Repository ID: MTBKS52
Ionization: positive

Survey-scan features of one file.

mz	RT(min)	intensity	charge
376.280	15.03	1.0e1	-
712.614	15.03	7.1e0	-
871.291	15.03	6.1e0	-
145.958	15.04	4.9e1	-
861.393	15.04	4.0e1	-
608.558	15.04	3.8e1	-
337.155	15.04	3.1e1	-
552.507	15.04	3.0e1	-
862.429	15.04	2.5e1	-
510.464	15.04	2.8e1	-
544.448	15.04	1.3e1	-
102.513	15.04	1.2e1	-
137.963	15.04	1.2e1	-
103.959	15.04	1.0e1	-
610.584	15.05	2.6e1	-
509.438	15.05	1.9e1	-
609.581	15.05	1.8e1	-
498.462	15.05	1.8e1	-
505.215	15.06	5.2e1	-
284.898	15.06	5.2e1	-
146.983	15.06	2.5e1	-
658.562	15.06	2.1e1	-
492.416	15.06	1.4e1	-
603.349	15.07	2.7e1	-
564.497	15.07	2.3e1	-
616.522	15.07	2.0e1	-
468.420	15.07	1.5e1	-
457.285	15.07	1.3e1	-
735.417	15.08	3.1e1	-
622.576	15.08	3.0e1	-
580.538	15.08	2.7e1	-
604.533	15.08	2.7e1	-
588.503	15.08	2.4e1	-
498.478	15.08	1.8e1	-
113.520	15.08	1.6e1	-
466.417	15.08	1.4e1	-
605.549	15.08	1.1e1	-
895.334	15.09	3.4e1	1
568.536	15.09	2.8e1	-
314.262	15.09	2.5e1	-
630.537	15.09	2.3e1	-
506.434	15.09	2.3e1	-
241.876	15.09	2.0e1	-
659.587	15.09	1.1e1	-
453.752	15.09	4.0e1	-
534.463	15.09	3.0e1	-
598.424	15.09	2.6e1	-
554.534	15.09	2.3e1	-
883.385	15.09	2.1e1	-
672.590	15.09	1.8e1	-
494.771	15.09	1.8e1	-
102.511	15.09	1.5e1	-
112.096	15.09	1.4e1	-
304.955	15.09	8.1e0	-
167.989	15.10	2.4e1	-
603.366	15.10	2.4e1	-
700.606	15.10	1.7e1	-
577.523	15.10	1.3e1	-
684.585	15.10	9.1e0	-
167.983	15.11	2.0e1	-
581.541	15.11	1.5e1	-
508.234	15.12	4.8e1	-
467.241	15.12	2.9e1	-
114.017	15.12	2.4e1	-
156.994	15.12	2.0e1	-
861.410	15.13	4.4e1	-
554.511	15.13	3.2e1	-
650.605	15.13	2.4e1	-
609.555	15.13	1.7e1	-
559.343	15.14	4.7e1	-
515.317	15.14	4.4e1	-
223.983	15.14	3.6e1	-
484.456	15.14	1.5e1	-
635.588	15.14	1.4e1	-
142.991	15.15	4.2e1	-
620.563	15.15	3.6e1	-
534.456	15.15	2.6e1	-
862.398	15.15	2.5e1	-
610.568	15.15	2.5e1	-
898.338	15.15	1.9e1	-
100.962	15.15	3.1e1	-
650.592	15.15	2.7e1	-
662.595	15.15	2.4e1	-
883.396	15.15	2.4e1	-
686.598	15.15	1.9e1	-
541.512	15.15	1.6e1	-
601.514	15.15	1.2e1	-
102.097	15.15	1.2e1	-
454.408	15.15	9.1e0	-
182.961	15.16	5.5e1	-
524.473	15.16	3.7e1	-
314.258	15.16	3.1e1	-
117.964	15.16	2.8e1	-
678.619	15.16	1.7e1	-
441.279	15.16	1.3e1	-
578.512	15.17	3.6e1	-
548.477	15.17	3.5e1	-
618.544	15.17	3.0e1	-
302.960	15.17	2.6e1	-
663.601	15.17	1.9e1	-
